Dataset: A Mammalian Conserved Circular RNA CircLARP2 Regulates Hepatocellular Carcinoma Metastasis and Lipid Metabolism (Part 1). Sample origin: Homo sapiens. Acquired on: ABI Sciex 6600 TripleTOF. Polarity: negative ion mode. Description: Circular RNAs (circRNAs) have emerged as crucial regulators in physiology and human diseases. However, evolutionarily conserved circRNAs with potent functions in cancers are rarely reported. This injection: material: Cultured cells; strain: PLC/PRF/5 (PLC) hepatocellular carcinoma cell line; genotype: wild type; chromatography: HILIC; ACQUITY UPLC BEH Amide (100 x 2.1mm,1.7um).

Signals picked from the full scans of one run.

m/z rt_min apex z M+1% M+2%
319.036 5.28 1.0e3 - - -
647.032 5.28 1.0e3 - - -
1085.068 5.29 4.8e3 - - -
979.013 5.29 1.7e3 - - -
651.000 5.29 1.7e3 - - -
1178.522 5.29 1.6e3 - - -
1015.041 5.29 1.0e3 - - -
411.993 5.30 1.9e3 - - -
530.066 5.30 1.7e3 - - -
226.029 5.30 1.5e3 - - -
958.990 5.30 1.1e3 - - -
866.016 5.30 1.1e3 - - -
1174.038 5.30 9.0e2 - - -
1121.513 5.30 8.9e2 - - -
1085.005 5.30 8.9e2 - - -
1043.566 5.31 6.3e3 - - -
1055.051 5.31 3.9e3 1 29 -
895.030 5.31 3.3e3 - - -
537.024 5.31 2.4e3 - - -
1003.020 5.31 2.0e3 - - -
733.006 5.31 1.5e3 - - -
320.994 5.31 1.5e3 - - -
1018.962 5.31 1.2e3 - - -
1025.992 5.31 1.0e3 - - -
1067.512 5.31 9.0e2 - - -
181.065 5.31 9.0e2 - - -
390.036 5.31 6.0e3 - - -
823.001 5.31 3.0e3 - - -
973.527 5.31 2.9e3 - - -
612.067 5.31 2.2e3 - - -
659.003 5.31 2.2e3 - - -
1127.126 5.31 1.7e3 - - -
709.026 5.31 1.6e3 - - -
1122.980 5.31 1.5e3 - - -
676.058 5.31 1.5e3 - - -
1141.000 5.31 1.5e3 - - -
292.002 5.31 1.2e3 - - -
608.077 5.31 1.2e3 - - -
143.507 5.31 1.2e3 - - -
947.028 5.31 1.2e3 - - -
